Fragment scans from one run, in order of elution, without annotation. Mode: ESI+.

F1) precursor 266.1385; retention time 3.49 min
98.0965: 3
137.1201: 2
152.1444: 4
154.1228: 30
176.1069: 5
180.1384: 19
188.1075: 2
192.1024: 2
194.1176: 10
198.1489: 14
202.0869: 2
202.1227: 6
204.1018: 4
204.1385: 3
206.0801: 3
206.1184: 2
220.0972: 5
220.1321: 5
221.1300: 2
222.1146: 5
230.1176: 26
230.1907: 2
248.0578: 3
248.0904: 10
248.1279: 53
248.1669: 3
248.1996: 4
266.1392: 100

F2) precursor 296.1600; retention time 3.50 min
84.0811: 1
93.0699: 1
110.0602: 1
119.0857: 1
124.0758: 1
133.1013: 1
138.0916: 1
147.0803: 1
161.0958: 1
162.1028: 21
174.1020: 1
178.1233: 1
188.1072: 1
204.1012: 1
206.1179: 1
232.0966: 2
232.1343: 1
234.1120: 1
236.0915: 1
250.1068: 2
251.1402: 1
260.0917: 1
260.1301: 1
261.0766: 1
278.1029: 5
278.1427: 3
278.1762: 2
296.1600: 100

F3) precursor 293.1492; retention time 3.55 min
124.0760: 5
136.0759: 4
145.1015: 3
147.0806: 3
152.0708: 7
157.1014: 3
159.0807: 2
159.1169: 4
173.0961: 4
187.0751: 2
187.1115: 6
190.0865: 5
201.0892: 4
202.1237: 3
204.1017: 3
204.1385: 3
229.0880: 3
230.1176: 3
247.0981: 4
247.1437: 6
248.1283: 11
257.1258: 3
258.1123: 3
261.1242: 5
275.0997: 6
275.1387: 30
276.1233: 6
293.1498: 100

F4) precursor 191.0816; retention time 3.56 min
105.0698: 1
131.0858: 1
145.0649: 1
145.1014: 2
147.0555: 66
149.0966: 1
173.0712: 22
191.0818: 100

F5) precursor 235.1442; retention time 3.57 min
91.0547: 1
105.0702: 1
107.0861: 1
119.0856: 2
133.1013: 1
143.0854: 1
145.1013: 1
146.0840: 4
147.0811: 1
147.1172: 1
161.0961: 2
171.0810: 1
175.0743: 2
175.1113: 1
175.1236: 4
188.0945: 4
189.0904: 4
189.1248: 1
190.1233: 2
203.1181: 100
217.0610: 1
217.0842: 1
217.0984: 2
217.1346: 11
218.0812: 1
218.1173: 2
235.1446: 58

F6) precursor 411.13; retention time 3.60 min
173.0960: 32
213.0913: 45
215.1062: 31
227.1075: 42
231.1010: 34
239.1064: 32
241.1229: 32
243.1024: 36
257.1165: 39
273.1123: 39
283.1003: 45
283.1293: 45
285.1122: 34
287.1281: 31
301.1070: 79
311.1270: 32
319.1189: 46
329.1024: 61
329.1388: 56
347.1140: 100
347.1507: 38
357.1359: 39
365.1214: 41
375.1040: 73
375.1536: 47
393.1214: 86
393.1692: 58
411.1274: 77

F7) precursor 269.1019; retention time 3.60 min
83.0494: 6
105.0699: 4
107.0858: 5
109.0651: 5
111.0442: 6
131.0855: 4
133.1013: 8
135.0807: 6
137.0599: 9
149.0963: 13
153.0911: 7
155.0706: 4
159.0809: 6
161.0962: 6
163.0756: 6
177.0913: 31
191.0704: 4
195.1014: 17
205.0861: 36
205.1216: 5
206.1178: 4
223.0968: 100
224.1283: 4
233.0792: 4
233.1162: 4
251.0886: 5
252.1229: 13
269.1018: 35

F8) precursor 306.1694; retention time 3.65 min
96.0808: 13
119.0859: 2
143.0860: 2
173.0600: 2
177.0908: 1
184.0394: 1
191.0699: 1
200.1441: 1
205.0860: 3
210.1282: 1
214.0862: 2
228.1024: 1
228.1386: 9
238.1223: 1
253.1069: 1
256.1335: 12
260.1295: 1
260.1646: 6
270.1492: 1
271.1173: 1
273.1364: 1
274.0348: 4
274.1438: 21
288.0890: 1
288.1243: 2
288.1595: 17
288.1950: 2
306.1698: 100

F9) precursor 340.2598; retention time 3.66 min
79.0546: 1
96.0808: 19
97.0651: 2
113.1074: 10
114.0915: 21
208.1811: 2
209.1651: 48
226.1918: 5
227.1758: 20
228.1593: 2
234.1131: 1
248.0933: 1
248.1293: 1
258.1139: 1
259.0974: 1
262.1081: 1
276.0890: 2
276.1198: 2
280.1183: 1
294.0998: 1
294.1341: 2
304.1185: 3
305.1395: 1
322.0923: 5
322.1295: 7
322.1675: 2
322.2489: 100
340.2593: 87

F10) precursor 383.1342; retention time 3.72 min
157.1012: 30
161.0966: 26
173.0964: 30
185.0960: 30
187.1118: 25
189.0912: 32
203.1067: 26
213.0918: 35
213.1281: 25
215.1066: 29
217.0862: 26
227.1072: 34
229.1219: 32
231.1020: 30
245.1170: 35
255.1014: 35
257.1176: 28
259.0951: 32
273.1122: 56
291.1228: 30
301.1073: 66
301.1432: 31
319.1188: 68
329.1022: 31
329.1397: 25
337.1306: 35
347.1151: 52
365.1246: 100

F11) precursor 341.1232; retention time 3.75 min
145.1014: 39
147.0809: 33
157.1011: 34
159.1170: 36
161.0964: 38
163.0757: 32
173.0962: 47
175.1119: 32
177.0911: 43
187.1121: 44
189.0910: 47
203.1071: 53
213.0914: 38
215.1069: 36
217.0854: 50
231.1018: 72
233.1172: 34
235.0958: 38
249.1111: 46
259.0966: 84
259.1325: 40
277.1080: 100
287.0911: 35
295.1170: 58
305.1021: 60
305.1385: 48
323.1130: 93
341.1222: 64

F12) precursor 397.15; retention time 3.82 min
157.1015: 40
173.0957: 34
189.0911: 34
199.1121: 34
203.1063: 35
213.0905: 35
215.1077: 41
227.1076: 43
229.1223: 35
241.1227: 46
245.1164: 34
255.1020: 34
269.1172: 58
271.1327: 34
273.1120: 50
287.0915: 37
287.1280: 70
297.1118: 54
305.1034: 35
315.1227: 89
333.0965: 51
333.1342: 97
343.1191: 54
351.1066: 37
351.1437: 46
361.1300: 93
379.1417: 100
397.1464: 83

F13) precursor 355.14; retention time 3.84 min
145.1015: 35
157.1017: 40
159.0808: 32
159.1171: 33
173.0964: 39
175.0751: 32
177.0912: 35
185.0957: 38
187.1120: 32
189.0909: 50
199.1119: 33
201.0912: 35
203.1069: 56
217.0866: 43
217.1227: 40
227.1075: 47
231.1013: 65
245.1172: 73
263.1261: 34
265.0337: 50
273.1123: 91
291.0866: 40
291.1230: 94
301.1065: 38
309.1349: 60
319.1189: 80
337.1299: 100
355.1386: 62

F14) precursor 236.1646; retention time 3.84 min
81.0701: 1
95.0856: 1
96.0809: 2
105.0337: 2
105.0700: 2
107.0856: 1
109.0649: 1
114.0915: 4
119.0858: 1
133.1015: 1
140.1066: 1
150.0915: 1
152.1070: 2
164.1068: 1
173.1326: 1
176.1065: 1
176.1432: 1
190.0862: 1
190.1223: 3
190.1591: 1
194.1545: 1
204.1019: 2
208.1695: 1
218.0837: 2
218.1199: 5
218.1542: 26
219.1131: 1
236.1648: 100

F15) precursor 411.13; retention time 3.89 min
159.0807: 40
173.0966: 42
199.1119: 40
215.1065: 49
227.1068: 39
229.1219: 39
231.1009: 38
241.1225: 51
269.1170: 44
273.1124: 45
283.0985: 38
283.1312: 39
287.1276: 42
301.1069: 72
301.1431: 59
311.1271: 61
319.1179: 55
329.1018: 59
329.1389: 91
347.1135: 100
347.1493: 72
357.1350: 52
365.1219: 62
375.1076: 74
375.1463: 79
393.1200: 88
393.1660: 76
411.1263: 76

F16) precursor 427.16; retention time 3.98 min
83.0494: 33
109.0653: 36
137.0598: 35
163.0758: 41
173.0956: 41
189.0914: 39
201.0906: 39
205.0862: 33
213.0918: 38
217.0863: 34
227.1066: 37
243.1005: 40
257.1176: 37
271.0995: 36
271.1296: 39
285.1120: 39
299.1277: 63
303.1228: 39
317.1022: 43
317.1389: 62
327.1227: 71
345.0974: 35
345.1344: 100
363.1036: 47
363.1458: 71
373.1291: 57
391.1412: 67
409.1536: 62

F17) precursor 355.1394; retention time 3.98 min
119.0855: 36
157.1012: 39
159.0225: 37
161.0962: 36
173.0962: 39
185.0961: 34
189.0909: 45
191.1068: 34
199.1119: 33
201.1277: 34
203.1069: 48
213.0917: 38
217.0865: 40
217.1223: 33
227.1073: 45
229.1221: 33
231.1011: 59
245.1171: 76
247.1319: 35
259.0958: 35
263.1278: 39
273.1124: 93
277.1078: 36
291.1229: 100
301.1067: 46
309.1340: 54
319.1184: 79
337.1299: 95

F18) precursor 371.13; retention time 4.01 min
109.0649: 39
157.1018: 39
161.0959: 39
163.0761: 43
171.1171: 38
173.0966: 41
177.0907: 42
201.0914: 53
203.1075: 43
205.0866: 49
215.1074: 54
217.1228: 47
219.1019: 48
229.0868: 38
233.1183: 41
243.1019: 54
245.1174: 44
247.0961: 41
261.1122: 64
271.0964: 47
271.1328: 41
289.1070: 100
289.1431: 45
307.1175: 99
317.1021: 52
325.1266: 39
335.1129: 74
353.1197: 75

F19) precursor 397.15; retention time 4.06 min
157.1013: 37
173.0964: 35
187.1118: 32
201.0907: 30
215.1072: 37
227.1075: 42
229.1219: 33
231.1015: 30
241.1226: 46
243.1379: 37
259.1339: 31
269.1171: 43
271.1331: 38
273.1122: 50
287.0919: 32
287.1277: 72
291.1226: 32
297.1122: 34
305.1394: 32
315.1224: 94
319.1188: 35
333.0971: 38
333.1342: 100
343.1185: 52
351.1462: 39
361.1297: 81
379.1386: 81
397.1457: 75

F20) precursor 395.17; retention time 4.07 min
157.1016: 34
171.1169: 37
173.0961: 37
183.1172: 36
201.0910: 35
211.1483: 56
215.1078: 37
227.1074: 38
239.1082: 36
241.1227: 45
243.1022: 42
253.1228: 34
257.1170: 42
269.1181: 40
271.0974: 41
271.1308: 34
285.1123: 66
303.1232: 61
313.1072: 63
313.1434: 57
331.1183: 86
331.1545: 59
349.1273: 60
359.1141: 55
359.1517: 62
377.1190: 85
377.1650: 60
395.1752: 100

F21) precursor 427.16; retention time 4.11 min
95.0493: 38
109.0649: 35
135.0805: 36
159.0809: 44
173.0963: 38
199.1122: 33
201.0908: 36
213.0922: 33
227.1080: 44
229.1221: 34
257.1167: 47
271.1337: 42
281.1174: 34
285.1124: 35
299.1279: 53
301.1433: 43
303.1229: 51
317.1020: 33
317.1388: 65
327.1234: 65
331.1179: 39
345.1342: 100
349.1309: 37
363.1006: 34
363.1462: 75
373.1264: 65
391.1389: 75
409.1529: 71

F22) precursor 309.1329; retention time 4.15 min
105.0700: 31
119.0858: 41
124.0759: 38
145.1015: 39
147.1168: 30
157.1015: 45
159.0809: 31
159.1172: 31
161.0966: 37
173.0965: 39
175.0751: 31
175.1119: 42
185.0965: 32
189.0915: 39
191.1065: 31
199.1119: 45
203.1067: 64
217.0863: 44
217.1220: 65
227.1072: 41
231.1006: 35
245.0793: 32
245.1162: 83
263.1297: 50
273.1136: 60
274.0614: 39
291.0892: 30
291.1264: 100

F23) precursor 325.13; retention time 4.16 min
114.0915: 62
119.0858: 33
131.1180: 72
145.1016: 42
157.1015: 33
159.0809: 38
161.0963: 36
171.1168: 39
173.0962: 63
175.1116: 33
177.0910: 36
187.1118: 53
191.1068: 47
201.0913: 48
203.1071: 33
205.0863: 34
215.1068: 65
217.1223: 37
219.1014: 56
233.1170: 55
243.1010: 53
261.1114: 100
279.1237: 64
289.1079: 68
289.1440: 36
307.1196: 88
307.1569: 42
325.1300: 100

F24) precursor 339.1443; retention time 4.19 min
145.1016: 28
157.1014: 36
159.1170: 33
161.0965: 31
171.1171: 31
173.0964: 38
177.0909: 27
187.1121: 34
189.0912: 28
201.0909: 36
203.1067: 39
215.1066: 42
229.0863: 33
229.1224: 54
231.1021: 26
233.1159: 33
247.0959: 37
247.1327: 34
257.1170: 59
261.1131: 27
275.0920: 30
275.1279: 84
293.1027: 35
293.1396: 49
303.1234: 68
321.0974: 36
321.1364: 84
339.1453: 100

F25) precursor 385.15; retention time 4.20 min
83.0493: 37
95.0492: 37
99.0443: 34
119.0856: 35
123.0806: 33
135.0806: 36
157.1013: 35
173.0962: 47
175.0759: 37
177.0907: 36
187.1118: 37
201.0913: 38
203.1061: 38
215.1073: 61
217.1222: 37
229.1221: 36
243.1012: 39
257.1179: 58
259.1338: 39
261.1111: 46
275.1276: 51
285.1119: 64
303.1225: 100
321.1339: 90
331.1175: 56
339.1442: 34
349.1289: 99
367.1384: 58

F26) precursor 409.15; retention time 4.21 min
109.0648: 22
173.0958: 25
183.1175: 24
211.1112: 22
215.1075: 24
227.1073: 25
229.1225: 26
239.1074: 28
243.1018: 22
253.1223: 26
255.1395: 24
257.1173: 32
271.1328: 36
281.1170: 33
285.1123: 35
299.1276: 54
303.1232: 25
317.1389: 33
327.1228: 56
327.1596: 27
331.1170: 24
345.1342: 68
355.1184: 23
363.1451: 43
373.1292: 51
373.1733: 26
391.1392: 80
409.1505: 100

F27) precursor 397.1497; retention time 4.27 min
109.0652: 35
159.0809: 33
173.0963: 36
185.0964: 36
201.0916: 34
215.1075: 43
217.1224: 34
227.1072: 48
229.1224: 42
241.1229: 50
243.1382: 35
245.1165: 35
255.1018: 33
269.1177: 54
271.1328: 34
273.1126: 44
287.1279: 68
297.1119: 39
305.1393: 44
315.1227: 90
315.1591: 34
333.1342: 100
343.1186: 45
351.1464: 45
361.1292: 83
361.1673: 33
379.1375: 74
397.1443: 65

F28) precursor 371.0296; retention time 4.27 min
85.0286: 63
113.0236: 47
145.1013: 42
157.1016: 42
173.0960: 49
177.0915: 41
185.0273: 85
201.0921: 46
203.0374: 85
203.1068: 50
215.1071: 63
217.1226: 42
219.1018: 56
243.1016: 54
243.1381: 43
245.1174: 49
247.0962: 51
261.1124: 70
271.0968: 48
275.0916: 46
289.1073: 97
289.1433: 61
307.1182: 100
317.1022: 46
317.1390: 52
335.1126: 81
335.1485: 43
353.1199: 73

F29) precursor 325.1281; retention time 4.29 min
109.0648: 32
135.0806: 29
145.1012: 38
147.0806: 31
159.0809: 38
161.0964: 35
173.0962: 55
175.1118: 32
177.0911: 36
187.1119: 49
189.0904: 29
191.1068: 44
201.0910: 47
201.1277: 32
215.1072: 67
217.1225: 29
219.1012: 59
233.1172: 61
243.1014: 52
243.1384: 40
261.1119: 97
261.1472: 29
279.1234: 72
289.1075: 70
289.1442: 42
307.1188: 89
307.1566: 40
325.1290: 100

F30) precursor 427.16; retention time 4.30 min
95.0491: 37
109.0649: 43
135.0809: 36
145.1016: 40
159.0810: 37
173.0959: 36
177.0913: 35
201.0911: 35
215.1071: 37
231.1017: 34
243.1014: 36
245.1173: 41
253.1226: 35
257.1173: 58
271.1337: 51
275.1276: 41
299.1281: 55
301.1429: 40
303.1232: 42
317.1392: 53
327.1230: 63
345.1337: 99
349.1290: 33
363.1073: 36
363.1451: 100
373.1262: 56
391.1376: 93
409.1508: 67

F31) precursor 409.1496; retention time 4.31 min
173.0962: 23
211.1120: 22
215.1070: 23
225.1285: 20
227.1086: 21
229.1232: 20
239.1075: 26
253.1229: 28
255.1392: 20
257.1186: 23
271.1329: 28
281.1174: 29
283.1332: 23
285.1124: 32
299.1280: 54
301.1446: 26
303.1233: 26
317.1392: 37
327.1227: 50
327.1605: 24
331.1193: 21
345.1349: 70
355.1165: 22
363.1463: 44
373.1257: 48
373.1670: 23
391.1395: 78
409.1472: 100

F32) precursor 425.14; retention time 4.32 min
109.0650: 41
211.1125: 50
227.1077: 50
229.1217: 44
241.1225: 48
255.1027: 44
255.1389: 45
257.1179: 45
269.1174: 54
273.1124: 48
287.1279: 49
297.1123: 65
301.1075: 44
315.1223: 80
315.1593: 46
325.1131: 48
325.1422: 45
333.1336: 49
343.1181: 84
343.1549: 61
361.1261: 100
361.1686: 50
371.1510: 54
379.1389: 62
389.1163: 83
389.1689: 69
407.1364: 100
407.1865: 52

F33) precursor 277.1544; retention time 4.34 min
109.0649: 4
119.0857: 4
143.0855: 3
145.1015: 5
147.1170: 8
157.1015: 4
159.1172: 5
161.0961: 5
161.1329: 7
171.1168: 5
175.1122: 3
176.1432: 4
185.0965: 4
187.1122: 4
189.0911: 4
189.1275: 6
190.1229: 17
203.1065: 4
204.1386: 14
213.0901: 4
213.1275: 5
217.1206: 4
231.1026: 5
231.1395: 5
232.1336: 75
259.1054: 7
259.1404: 8
277.1545: 100

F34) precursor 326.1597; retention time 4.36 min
88.0395: 8
95.0857: 34
119.0857: 11
124.1123: 34
133.1013: 14
145.1014: 9
147.1163: 8
152.0706: 8
157.1014: 8
161.0963: 17
175.1120: 31
193.1222: 18
202.1226: 20
203.1069: 32
220.1329: 10
230.1169: 13
248.1281: 25
262.1107: 12
262.1445: 10
266.1385: 15
280.1205: 10
280.1539: 55
294.1333: 13
308.1132: 22
308.1489: 21
308.2206: 14
309.1330: 10
326.1610: 100

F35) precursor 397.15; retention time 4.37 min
161.0964: 35
171.1171: 39
173.0966: 40
187.1122: 37
215.1071: 37
217.1226: 35
225.1278: 32
227.1073: 39
229.1227: 33
241.1230: 47
243.1380: 39
245.1174: 33
255.1014: 33
259.1328: 33
269.1175: 54
271.1329: 38
273.1129: 44
287.1279: 69
297.1119: 38
305.1386: 38
315.1225: 100
315.1588: 32
333.1339: 90
343.1182: 53
351.1458: 51
361.1294: 75
379.1373: 91
397.1509: 74

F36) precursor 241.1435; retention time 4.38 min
81.0701: 5
85.0286: 17
93.0700: 4
95.0856: 4
101.0235: 92
107.0856: 13
109.0649: 11
121.0650: 10
121.1013: 14
123.0806: 7
123.1169: 37
125.0963: 8
139.0756: 3
139.1118: 9
147.0807: 4
149.0599: 4
149.0963: 5
163.1117: 3
165.0912: 22
167.0706: 7
167.1069: 4
177.0913: 3
181.1223: 5
195.1016: 3
205.1227: 5
223.0972: 3
223.1333: 100
241.1440: 40

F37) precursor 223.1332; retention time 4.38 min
93.0700: 8
101.0234: 82
105.0699: 9
107.0857: 14
109.0649: 11
119.0857: 11
121.0648: 9
121.1014: 12
123.0807: 11
123.1170: 18
131.0858: 11
133.1014: 8
135.0805: 14
135.1169: 11
145.1013: 9
149.0965: 16
159.0808: 9
159.1171: 13
161.0965: 10
163.0755: 12
163.1117: 21
165.0912: 18
177.0910: 20
177.1270: 13
187.1118: 13
205.0840: 13
205.1217: 25
223.1327: 100

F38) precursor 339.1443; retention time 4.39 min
145.1012: 37
157.1014: 44
159.0806: 31
159.1171: 37
173.0965: 49
175.1119: 33
187.1121: 46
189.0909: 35
191.1074: 37
201.0910: 35
201.1277: 34
203.1066: 37
215.1072: 53
229.1218: 65
231.1386: 35
233.1161: 40
247.1320: 36
257.0912: 48
257.1181: 59
275.0972: 39
275.1285: 100
293.1039: 33
293.1392: 54
303.1234: 75
303.1595: 58
321.1053: 82
321.1362: 71
339.1456: 71

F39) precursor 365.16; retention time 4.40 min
157.1014: 30
171.1171: 29
173.0964: 28
189.0911: 24
199.1119: 28
213.1275: 34
215.1067: 23
227.1072: 41
229.1214: 25
241.1228: 37
245.1166: 32
255.1017: 25
255.1386: 43
259.1316: 29
273.1119: 33
273.1475: 28
283.0967: 23
283.1325: 51
287.1280: 26
301.1077: 51
301.1439: 68
319.1184: 37
319.1555: 37
329.1028: 24
329.1393: 45
347.1152: 54
347.1530: 66
365.1636: 100

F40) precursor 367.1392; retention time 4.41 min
157.1013: 26
159.0807: 24
159.1172: 24
171.1172: 24
173.0965: 27
187.1118: 26
199.1124: 27
201.0914: 24
203.1066: 24
215.1073: 34
229.1224: 35
241.1224: 26
243.1020: 30
243.1382: 24
257.1172: 51
259.1330: 28
261.1114: 32
275.1280: 38
285.1122: 48
285.1485: 37
303.1229: 83
303.1594: 35
321.1340: 49
331.1182: 54
331.1549: 42
349.1297: 69
349.1678: 37
367.1388: 100

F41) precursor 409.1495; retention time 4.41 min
157.1014: 24
171.1171: 24
173.0963: 22
197.0956: 21
211.1131: 26
215.1074: 24
229.1222: 30
239.1078: 25
241.1228: 25
253.1231: 29
255.1386: 30
257.1169: 31
271.1327: 26
281.1172: 26
283.1330: 23
285.1122: 26
299.1276: 55
303.1227: 25
317.1382: 38
327.1226: 59
327.1599: 36
331.1187: 32
345.1343: 76
363.1448: 46
373.1259: 56
373.1741: 22
391.1389: 81
409.1475: 100

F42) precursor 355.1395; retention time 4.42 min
109.0650: 36
157.1014: 36
159.1175: 37
161.0963: 43
173.0962: 37
177.0917: 36
187.1119: 37
189.0914: 37
199.1120: 39
201.1280: 39
203.1065: 57
215.1065: 34
217.1223: 42
227.1070: 45
229.1225: 35
231.1017: 60
245.1168: 80
255.1010: 35
263.1280: 49
273.1123: 90
273.1484: 39
277.1079: 35
291.1230: 100
301.1067: 47
309.1340: 47
319.1183: 85
319.1546: 42
337.1299: 73

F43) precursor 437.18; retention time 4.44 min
95.0492: 43
133.1014: 43
173.0963: 42
175.0751: 50
199.1119: 43
223.1122: 44
227.1069: 53
239.1062: 44
257.1174: 42
267.1391: 61
269.1178: 49
295.1324: 48
299.1277: 62
309.1479: 63
313.1069: 44
313.1429: 50
327.1228: 61
327.1601: 59
355.1177: 55
355.1555: 88
373.1240: 86
373.1699: 92
383.1536: 42
391.1359: 64
401.1227: 62
401.1683: 89
419.1339: 100
419.1837: 89

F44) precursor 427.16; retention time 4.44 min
109.0648: 39
145.1014: 35
147.0804: 36
167.0705: 33
173.0964: 41
177.0912: 36
189.0909: 33
213.1279: 33
215.1062: 42
227.1066: 34
229.1226: 38
241.1236: 34
257.1165: 39
271.1299: 33
285.1114: 35
299.1279: 65
303.1241: 38
317.1388: 51
327.1230: 46
327.1585: 32
331.1174: 33
335.1504: 32
345.1345: 100
349.1276: 37
363.1449: 91
373.1265: 61
391.1381: 89
409.1509: 74

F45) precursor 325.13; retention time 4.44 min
109.0649: 16
119.0857: 17
131.0857: 16
145.1012: 21
159.0810: 17
161.0963: 18
171.1173: 21
173.0964: 28
175.1118: 17
177.0915: 19
187.1118: 22
189.1275: 18
191.1072: 21
201.0912: 19
203.1070: 16
205.1230: 21
215.1069: 33
217.1223: 19
219.1021: 29
233.1167: 30
243.1017: 29
243.1382: 20
261.1125: 49
279.1218: 40
289.1074: 34
289.1435: 20
307.1185: 44
325.1273: 100

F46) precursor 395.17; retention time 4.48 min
109.0650: 39
185.0962: 38
215.1073: 47
225.1283: 45
227.1074: 40
229.1225: 43
241.1222: 47
243.1012: 44
243.1375: 39
257.1176: 43
267.1379: 41
271.1007: 40
271.1315: 50
285.1123: 60
285.1484: 53
295.1323: 38
303.1225: 51
313.1066: 53
313.1433: 78
331.1178: 95
331.1549: 84
341.1393: 49
349.1265: 52
359.1123: 47
359.1507: 76
377.1240: 87
377.1630: 85
395.1717: 100

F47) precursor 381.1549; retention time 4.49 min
107.0857: 27
171.1172: 32
173.0962: 40
185.1326: 31
187.1119: 27
201.0911: 30
213.0912: 27
215.1075: 39
229.1225: 48
243.1017: 33
243.1383: 33
253.1235: 35
255.1380: 29
257.1172: 36
271.1330: 57
275.1279: 34
289.1076: 27
289.1439: 34
299.1278: 72
303.1239: 33
317.1028: 33
317.1391: 82
327.1231: 33
335.1503: 49
345.1355: 63
363.1065: 32
363.1474: 90
381.1550: 100

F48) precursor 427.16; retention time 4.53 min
95.0492: 44
107.0855: 36
109.0648: 59
119.0857: 35
135.0801: 38
157.1021: 33
173.0966: 43
189.0908: 36
205.0874: 35
229.1216: 38
231.1024: 38
241.1246: 33
255.1388: 35
257.1187: 42
271.1345: 37
285.1133: 39
299.1287: 59
303.1243: 36
317.1394: 64
327.1240: 59
327.1607: 32
345.1354: 84
345.1721: 33
363.1466: 100
373.1269: 50
381.1536: 40
391.1374: 83
409.1469: 43

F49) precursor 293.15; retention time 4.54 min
119.0855: 3
124.0761: 3
136.0759: 4
145.1012: 4
147.0806: 3
159.1174: 4
160.0759: 5
173.0962: 4
187.1118: 5
188.0708: 3
201.0908: 3
201.1277: 4
202.1223: 3
205.0982: 9
205.1230: 3
206.0814: 31
215.1064: 3
220.0972: 17
223.1084: 8
229.1214: 6
230.1179: 7
247.0951: 3
247.1357: 6
248.1281: 32
258.1129: 4
275.1368: 9
276.1230: 5
293.1501: 100

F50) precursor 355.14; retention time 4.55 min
119.0858: 44
123.0806: 36
145.1012: 39
157.1014: 38
159.1171: 38
161.0963: 35
185.0964: 38
187.1120: 48
189.0912: 42
191.1065: 37
199.1117: 40
203.1071: 62
217.1220: 41
227.1071: 51
229.1228: 45
231.1021: 53
245.1174: 82
263.1265: 41
273.1123: 92
273.1478: 37
291.1226: 100
301.1068: 42
301.1434: 40
309.1324: 58
319.1177: 77
319.1542: 41
337.0182: 50
337.1289: 87

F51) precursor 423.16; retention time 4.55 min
95.0493: 34
109.0648: 41
145.1016: 33
157.1011: 41
173.0960: 36
201.0917: 33
215.1076: 36
239.1065: 44
253.1233: 50
271.1326: 38
281.1170: 45
285.1134: 33
295.1325: 47
297.1479: 34
299.1274: 54
313.1065: 50
313.1430: 70
317.1379: 36
323.1279: 43
331.1548: 41
341.1392: 80
359.1126: 37
359.1501: 86
369.1317: 46
377.1635: 57
387.1438: 85
405.1166: 46
405.1594: 100

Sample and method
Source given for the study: environmental samples
Acquired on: Q Exactive
Sample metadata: material: seawater dissolved organic matter; latitude and longitude as deposited: 34.85 N, 121.48 W; method: C18 reverse phase, positive ESI, Q Exactive; extract: PPL solid-phase extraction, methanol elution
Data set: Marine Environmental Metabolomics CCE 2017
